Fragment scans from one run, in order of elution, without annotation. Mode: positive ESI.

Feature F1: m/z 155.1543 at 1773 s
m/z	110.0384	111.9419	112.9754	113.8447	127.0609	134.1771	137.0945	137.9855	145.9594	147.0644
I	6.3	7.1	21.5	100.0	8.4	6.3	18.3	15.4	4.3	12.1

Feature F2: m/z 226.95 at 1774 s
m/z	90.9120	158.8744	166.1034	167.0906	180.0431	182.0551	184.1198	185.0828	185.9184	198.0557	199.0290	208.1173	209.1539	210.1028	210.9563	212.1825
I	10.0	100.0	4.7	4.6	4.5	4.1	11.9	8.1	4.5	10.6	12.7	18.2	19.7	5.5	4.3	4.8

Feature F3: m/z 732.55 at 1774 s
m/z	258.2469	267.1358	319.8247	347.2141	367.1647	383.0086	395.9325	410.2530	431.1707	433.1561	465.4920	485.1380	488.2899	492.9838	495.3080	498.5332	504.0694	504.9473	509.4827	551.2466	571.0615	578.5755	580.2528	600.3986	607.0252	614.2433	633.1508	663.9403	665.5768	666.0845	673.3416	685.5042	696.6478	701.4488	714.2954	715.4258
I	18.1	11.4	11.8	15.3	12.2	10.9	12.6	15.2	10.8	17.3	10.9	13.4	10.8	15.9	13.5	11.9	10.9	24.6	12.9	16.2	14.2	10.7	18.4	22.7	38.6	24.7	18.7	43.0	10.9	26.3	23.7	17.0	14.6	10.6	100.0	24.3

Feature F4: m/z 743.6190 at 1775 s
m/z	330.9214	332.1148	359.0316	367.0449	373.1714	379.2467	380.9084	431.1118	447.1892	461.4015	481.1861	483.5634	525.1724	575.2697	607.7565	617.8126	622.7394	644.2685	648.8049	651.2264	663.4012	675.0777	680.9590	685.2498	691.4888	696.6644	697.4271	699.3333	700.2059	707.1490	707.9117	713.9722	715.3846	725.2539	726.1179	727.9449
I	12.3	12.7	7.4	10.8	8.6	11.1	7.2	17.3	8.7	8.6	17.7	10.3	8.5	20.4	8.6	8.4	10.0	10.0	9.2	7.4	13.0	20.0	7.5	8.4	11.8	34.1	9.7	23.3	16.8	15.1	8.5	7.4	8.9	100.0	56.3	8.6

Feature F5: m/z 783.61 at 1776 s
m/z	285.0650	312.9751	329.2328	381.0106	393.2014	395.3386	424.4090	431.1204	456.2682	463.2456	485.0984	499.5510	504.3047	523.2231	534.2316	552.2589	560.3044	600.0292	606.4146	637.1462	645.3909	652.7551	663.1234	665.7193	666.6362	667.5107	681.2767	715.1978	720.2530	722.9074	725.3995	730.5523	739.3731	753.0496	765.1611	765.6616
I	10.7	11.1	25.5	13.0	14.2	32.9	13.0	24.5	30.6	11.5	12.5	15.3	13.2	23.8	10.8	19.6	13.2	29.1	14.9	42.7	17.7	18.2	29.5	44.4	31.7	15.8	44.9	11.1	14.1	45.1	14.6	11.6	30.6	20.3	100.0	60.7

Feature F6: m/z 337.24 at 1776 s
m/z	150.0603	197.1519	209.0352	218.0434	235.1703	252.2125	264.2317	265.1947	266.0818	266.8346	269.0916	276.1599	277.0372	278.1695	279.0511	280.2603	281.1415	291.2227	292.1420	293.1353	294.0909	295.0587	296.1369	301.1400	302.2012	305.1815	306.2423	307.2005	308.0668	309.2925	310.1336	315.7680	318.2435	319.0711	320.0853	322.0583
I	5.5	5.8	7.0	7.8	6.9	6.2	8.4	7.4	12.4	6.4	8.5	17.7	11.7	14.2	21.4	8.4	7.6	19.0	18.0	22.3	18.4	22.2	11.3	9.2	9.8	7.2	8.6	12.5	6.2	21.3	14.1	6.2	7.6	100.0	59.0	7.9

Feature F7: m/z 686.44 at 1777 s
m/z	319.1444	333.1425	375.2928	385.2617	392.4207	398.0729	403.1683	406.3358	438.7686	450.1429	459.3406	484.5112	511.3088	524.0992	526.0505	541.4772	552.2156	570.1296	572.9946	582.1186	597.3602	601.0385	603.8386	613.7371	618.1627	618.8939	625.1801	626.0859	640.1729	641.4201	651.6375	655.2738	657.4693	667.8653	668.4326	669.2032
I	23.0	28.7	26.0	19.2	20.3	19.1	18.8	19.2	17.9	22.5	17.5	24.7	18.0	17.1	32.6	19.4	17.9	20.5	43.2	19.5	23.9	19.5	21.8	17.1	53.6	24.6	31.6	21.2	35.1	39.1	35.0	37.5	25.2	92.3	83.9	100.0

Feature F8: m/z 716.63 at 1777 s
m/z	244.2517	270.0005	311.0276	339.2681	340.3019	346.8046	376.1214	386.2137	393.3197	406.9499	416.1483	433.1735	434.1568	443.0931	488.1610	491.4230	513.4434	521.1808	542.3911	562.1418	575.4294	580.7443	589.4042	596.0550	599.2803	622.5552	658.3127	668.4922	669.9702	672.3894	673.1250	680.4927	688.3327	692.3412	698.3350	699.2083
I	9.9	10.4	9.0	10.0	14.2	14.6	18.6	15.2	9.7	10.3	18.1	9.6	16.3	11.7	15.3	12.9	28.3	13.7	15.9	15.7	100.0	9.3	16.1	9.6	13.1	22.7	37.7	14.9	53.3	32.4	15.5	33.2	12.7	14.1	68.0	78.8

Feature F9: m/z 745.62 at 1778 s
m/z	281.2614	305.8425	370.1340	371.0566	373.3281	376.3048	426.1254	426.9375	451.7047	461.3621	463.0194	465.0223	516.6239	520.2079	541.2712	558.4120	571.1162	585.4546	596.2993	601.8345	609.5078	617.2413	632.4605	656.4129	673.2621	676.6450	681.4147	683.3510	687.2693	701.3584	706.9645	709.5339	717.3411	727.3403	728.4479	729.2142
I	22.3	26.3	24.0	21.6	23.4	25.5	39.4	36.4	33.2	38.9	24.5	28.3	20.7	33.8	38.2	25.3	21.6	29.6	22.1	45.0	36.4	50.5	30.1	31.1	37.6	27.3	22.9	57.5	35.5	32.2	20.9	25.8	25.9	100.0	36.5	32.5

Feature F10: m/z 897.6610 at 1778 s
m/z	275.2081	449.0207	471.8414	488.9966	505.4275	553.4837	577.3782	625.6828	634.2732	636.4149	640.4968	682.1691	693.2321	780.4993	840.4055	850.8506
I	36.4	46.7	42.6	27.8	19.8	23.6	44.8	21.5	49.5	22.9	33.3	30.4	47.7	43.2	35.6	100.0

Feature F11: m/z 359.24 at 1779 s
m/z	189.1595	201.1069	216.9873	232.1505	235.2838	260.1723	272.1609	278.9384	283.2833	285.1719	287.1988	288.2029	296.1898	297.0299	297.9136	299.1485	300.3124	301.1592	303.0238	313.1001	314.1278	315.1375	316.1712	317.1035	319.9640	323.2787	326.9673	329.3504	330.2737	331.2467	331.8521	340.2733	341.1619	342.2226	343.1995	345.2069
I	8.4	5.9	8.7	8.2	6.8	8.3	5.6	6.1	6.3	5.5	8.5	6.4	8.3	9.1	6.3	16.8	16.6	8.5	7.0	17.9	29.8	25.6	22.2	9.5	5.6	7.2	10.2	6.1	8.8	24.9	11.0	7.2	100.0	58.7	9.7	6.1

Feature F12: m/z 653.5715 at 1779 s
m/z	261.1866	306.3385	333.2596	355.3316	383.3784	384.1772	389.3975	401.1908	402.3773	409.4109	449.4177	450.3782	464.9907	481.3285	495.2762	502.3811	514.1857	527.0677	537.4341	550.2928	557.6962	559.8961	568.6494	586.2966	596.5395	608.0073	611.2794	612.4234	613.2413	617.9799	623.9648	636.2841	637.4656	638.7861	642.7219	653.5629
I	13.8	9.2	9.5	10.7	35.8	18.9	24.0	12.3	10.6	9.6	21.1	16.2	12.0	11.4	14.7	17.4	10.1	15.3	14.8	10.1	17.3	14.2	11.3	17.5	29.0	17.8	28.8	9.7	9.8	15.2	9.7	70.8	14.5	10.5	19.1	100.0

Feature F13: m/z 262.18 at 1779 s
m/z	164.0370	176.0606	189.1780	190.0576	202.0374	203.1370	204.0137	205.9044	216.0256	217.1302	218.0415	219.0222	220.0169	230.2477	233.1236	234.1354	235.1266	244.1412	245.0477	247.0644	252.7513
I	7.2	5.9	5.2	4.2	11.4	7.6	5.4	7.1	6.1	7.8	8.6	8.3	11.6	4.1	5.6	15.7	4.2	100.0	23.2	8.8	4.8

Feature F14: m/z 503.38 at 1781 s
m/z	193.0163	194.1033	215.1708	225.1446	255.2007	288.1469	315.1039	329.0900	333.2283	343.2263	358.0071	361.2094	366.8635	372.1576	375.2994	382.4036	418.1502	424.2523	426.0871	431.0667	434.9424	441.2549	443.1894	444.2814	445.2139	457.4126	459.2531	460.1819	461.3639	462.2539	462.8409	467.3022	485.1984	486.1761	487.2479	488.3103
I	34.3	7.4	6.2	7.4	12.0	6.4	6.8	7.3	7.0	6.9	9.2	6.1	7.2	10.9	16.3	8.3	7.5	7.3	6.3	14.8	23.5	8.3	12.8	32.7	39.8	23.5	38.8	27.1	10.0	13.5	8.8	16.6	91.7	68.8	100.0	7.8

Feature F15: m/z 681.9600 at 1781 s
m/z	271.7523	318.2497	319.3659	332.7600	347.0548	367.3750	390.4115	414.0007	415.3225	419.0301	427.2426	430.3092	465.4149	494.2424	507.2406	519.4626	521.2952	522.3691	542.7532	544.9887	548.9826	553.6691	567.4981	582.4731	607.3595	609.3736	613.5195	624.2596	634.8660	635.3782	637.3621	639.2867	645.0822	653.3808	663.1833	664.2970
I	16.7	17.0	19.9	22.1	16.9	22.0	19.0	21.7	16.6	16.5	16.3	23.0	19.4	23.6	16.7	20.6	36.2	18.7	16.4	19.6	23.9	22.6	22.9	34.3	19.7	17.6	33.7	37.8	17.5	30.0	18.8	32.7	33.0	23.6	100.0	67.3

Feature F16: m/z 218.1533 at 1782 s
m/z	125.9709	134.1128	135.0394	136.0862	148.0589	149.0524	150.9314	159.1457	160.1083	161.0495	162.1456	164.1747	168.0420	170.1172	172.1315	173.1828	174.0881	175.0596	176.0885	177.1249	178.1059	182.1566	186.0222	187.0186	188.0353	189.0284	189.9798	190.9832	197.0282	200.0424	201.0082	201.9684	203.0988	204.1411
I	13.6	6.3	4.3	17.4	17.3	5.3	4.5	15.6	20.6	10.2	17.0	8.1	8.3	5.1	32.4	8.9	19.4	34.8	64.3	59.0	4.9	4.6	9.8	6.8	12.4	16.3	62.5	13.6	5.1	100.0	66.8	12.3	25.6	6.7

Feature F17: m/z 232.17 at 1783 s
m/z	123.9688	124.9791	136.0207	137.9926	145.9072	148.1504	148.9466	150.0817	160.0559	162.0848	172.1249	172.9640	173.9874	174.9684	175.9414	176.9818	178.0468	185.9827	187.0504	188.0834	189.0901	189.9449	191.0848	192.0370	200.0453	201.0289	201.9672	203.0661	204.1049	205.1473	214.1319	215.1430	215.9892	217.0494
I	6.4	5.0	6.8	5.3	5.4	12.0	7.4	13.0	9.7	9.8	8.0	11.8	39.5	5.2	13.6	5.2	4.4	14.5	8.6	11.3	32.9	46.3	27.6	5.6	10.9	26.7	11.8	10.3	57.2	7.7	100.0	40.1	4.5	25.0

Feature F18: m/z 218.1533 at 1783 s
m/z	135.9831	160.0185	161.0175	174.0509	175.0927	176.0141	177.1101	177.9517	189.0446	191.2108	201.0650	202.0961	203.0995	204.1273
I	4.2	5.1	4.1	5.6	6.1	8.4	15.7	8.4	8.3	9.7	20.6	19.7	100.0	4.2

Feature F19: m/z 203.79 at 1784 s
m/z	120.0391	120.9481	122.0303	125.9277	133.9469	135.0142	135.9118	144.1136	144.8972	145.9484	147.0524	148.0366	150.0374	158.1736	159.1468	160.0538	161.0025	162.0451	163.0718	167.9137	173.1482	174.0274	174.9256	176.0547	177.1743	184.9873	186.0119	186.9914	188.1136	189.1519	201.1414
I	4.7	10.4	16.4	34.6	10.8	5.6	6.9	9.4	6.3	12.4	7.8	15.1	4.1	12.9	7.6	21.0	36.1	50.4	31.3	17.5	4.6	8.9	50.7	44.3	5.0	22.7	100.0	47.7	15.6	25.2	4.3

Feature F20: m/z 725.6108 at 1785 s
m/z	250.2226	297.2640	378.9958	389.2871	407.0359	420.9276	423.1559	429.1775	431.0341	437.2108	445.2236	449.1981	461.1283	473.2232	501.3742	503.1804	521.3690	522.2980	525.1764	526.1304	536.5735	565.1031	589.3821	646.4725	667.4027	679.1427	679.8716	681.5802	682.5391	683.2510	688.8830	706.8899	707.4641
I	4.1	6.1	4.6	4.8	5.0	9.7	4.8	11.6	100.0	8.7	10.5	18.2	8.4	5.4	4.1	5.1	5.3	4.2	9.5	4.5	5.0	6.1	4.4	6.1	9.9	6.7	6.1	10.9	5.8	10.6	4.7	6.9	9.3

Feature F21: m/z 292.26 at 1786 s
m/z	219.1690	233.0547	246.1197	248.0869	250.0473	264.1693	274.1427	275.0995
I	100.0	4.2	6.4	9.1	4.1	7.5	29.1	12.4

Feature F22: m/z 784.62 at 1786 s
m/z	319.2159	399.0680	402.2419	432.8306	437.7619	455.2306	461.7054	469.1396	472.2527	479.4219	481.4325	483.0830	485.6945	537.0163	545.4191	583.4479	602.5382	608.6618	624.3289	625.1523	643.0115	647.4683	654.4199	666.3431	668.3381	699.7431	709.9273	711.4098	724.1984	726.6772	730.8233	737.8857	740.4405	741.2319	766.2612	767.1307
I	46.6	27.9	21.5	20.3	21.5	19.9	26.8	15.4	12.9	15.1	12.8	20.8	26.7	13.1	16.5	15.2	16.0	13.6	17.2	74.9	23.0	18.6	24.7	45.7	47.9	13.7	21.2	22.2	85.4	57.7	16.4	35.0	38.8	21.1	100.0	31.6

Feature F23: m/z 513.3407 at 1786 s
m/z	215.2260	260.0150	279.1989	285.9692	297.9693	328.3171	329.0842	341.1314	345.4033	347.8820	367.6642	384.1492	385.2802	392.9823	411.3409	413.4106	422.1487	439.3406	441.2301	445.0874	451.2811	452.2736	453.0867	454.1194	455.0186	455.7179	466.9855	469.2210	470.3766	474.7945	477.3213	483.3165	485.2055	486.3099	495.2737	496.1657
I	8.0	10.9	8.0	8.3	8.2	12.9	16.1	9.8	9.9	8.4	10.6	9.1	10.4	12.3	8.3	15.7	14.3	21.6	7.9	21.5	21.1	7.8	38.6	13.8	9.0	19.9	28.8	39.1	12.9	15.5	24.3	17.1	29.2	10.8	100.0	56.1

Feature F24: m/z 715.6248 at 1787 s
m/z	301.1438	325.1337	376.9041	383.3796	390.2280	399.2733	406.3843	409.1671	411.0942	423.2454	437.3121	445.0785	474.8826	493.0019	512.1039	553.0965	557.1356	571.3058	595.3602	599.3578	606.2137	613.3904	629.3265	647.2051	653.5548	655.3690	656.4263	657.3588	669.0448	670.8660	671.4220	676.7183	680.3588	686.4844	697.2154	698.0689
I	15.9	14.2	16.0	14.6	19.9	20.1	14.7	15.7	14.2	14.4	14.2	14.7	23.8	16.6	30.8	15.2	13.1	40.7	42.5	28.6	15.4	13.3	13.7	27.1	19.8	15.2	12.8	43.3	20.6	16.9	28.0	14.2	23.7	15.1	100.0	59.8

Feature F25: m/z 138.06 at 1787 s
m/z	79.9565	82.9572	92.9133	94.0341	95.0289	96.0490	97.8652	110.0706	111.0650	119.9783	121.0540	129.0004
I	5.4	6.2	11.0	11.2	7.6	60.8	9.9	80.2	53.1	24.0	100.0	13.7

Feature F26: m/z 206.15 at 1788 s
m/z	106.9638	108.1110	121.1277	121.9909	123.9118	135.9273	137.0250	146.0452	147.0687	147.9438	150.0147	160.2018	161.1056	162.1012	163.1158	164.0118	165.0695	166.1278	174.0792	176.1048	177.0915	178.0335	178.9522	188.0451	188.9455	190.9476	197.2516
I	4.1	4.0	4.5	8.9	9.7	17.1	9.7	10.4	15.9	16.1	11.0	4.4	9.0	15.1	25.6	80.7	35.2	8.4	5.4	6.1	23.0	70.7	13.0	100.0	66.3	33.7	8.7

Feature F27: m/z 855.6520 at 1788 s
m/z	270.9751	426.8401	432.4014	456.3452	458.0561	468.2126	489.1845	498.2711	507.9530	517.0740	522.1523	538.5993	549.0641	573.4506	583.5363	584.3442	587.5920	592.3956	599.6219	691.3966	693.6448	694.4230	696.4291	700.4532	720.2437	754.4550	755.0887	760.3779	787.9149	788.9307	796.3177	798.3909	810.0859	810.6532	820.2249	838.2817
I	11.3	16.2	20.0	12.0	20.3	16.8	13.1	18.6	12.9	15.2	11.7	17.3	10.8	9.3	9.8	21.2	38.2	10.1	11.8	10.5	27.0	12.5	22.1	9.3	9.7	17.5	11.8	9.3	23.0	22.1	10.1	39.4	100.0	17.2	19.4	12.9

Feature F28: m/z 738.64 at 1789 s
m/z	259.0107	361.3995	372.9792	380.1822	396.0719	401.0523	411.2184	413.1396	425.1428	477.2441	490.0999	545.6451	554.9668	566.3879	592.2239	595.1110	599.3102	611.7773	641.6350	653.2579	669.8663	677.3203	679.1491	680.1594	691.8715	695.2104	695.7322	697.5569	702.2432	703.0397	707.3228	710.4297	715.9072	720.3700	721.3339	729.2195
I	18.2	30.0	16.8	19.9	22.7	18.7	30.9	18.4	17.4	20.3	19.4	17.9	17.8	16.6	19.4	22.4	32.3	31.2	21.2	16.2	43.3	28.9	15.9	16.5	33.8	100.0	19.9	35.4	45.5	34.4	18.1	34.2	17.3	84.7	43.6	30.0

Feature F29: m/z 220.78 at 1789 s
m/z	121.9425	124.0175	135.0434	135.9709	137.0874	138.0509	147.0868	148.1020	149.1337	150.0143	160.0693	161.0749	162.0219	163.0607	164.0560	165.0289	174.0243	175.0741	176.0120	176.9893	177.9885	179.0374	180.0550	188.0135	191.0707	192.1095	193.1164	202.1117	203.0736	204.1643	205.2197
I	9.0	4.4	5.1	9.6	5.6	6.0	4.6	5.0	4.3	9.5	6.4	15.8	24.3	12.4	17.4	9.8	7.7	11.8	19.6	29.8	30.3	35.3	7.9	4.9	14.4	23.6	16.0	69.6	100.0	55.7	9.2

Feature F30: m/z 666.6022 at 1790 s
m/z	308.0553	325.3760	417.2580	419.2943	455.1028	472.8298	473.9876	481.0643	492.2729	493.1826	505.0028	507.6526	520.2963	528.2750	529.9241	539.0260	550.4745	562.9538	565.4030	575.1512	584.2783	590.3178	598.4615	602.2947	609.5618	619.3427	620.8898	622.5065	623.1247	623.6597	629.8553	631.0380	637.8190	639.5050	648.0091	649.1318
I	12.5	13.3	18.7	13.7	13.9	13.4	16.5	13.1	13.1	21.1	17.4	24.4	14.3	21.3	15.7	30.7	13.4	16.2	12.4	14.0	12.4	13.7	32.3	38.8	41.5	21.5	34.4	18.8	41.8	15.5	25.0	37.6	20.9	22.3	73.7	100.0

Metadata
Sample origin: Spheciospongia vesparium
MS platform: 7T LTQ FT Ultra, Thermo Fisher Scientific
This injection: setting: near-shore hard bottom reef; material: seawater dissolved organic matter extract; treatment: inhalant reef water; method: reverse phase LC, positive ESI, FT-ICR
Project: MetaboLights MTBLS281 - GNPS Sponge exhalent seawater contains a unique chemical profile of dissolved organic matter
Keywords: Coral reef sea water
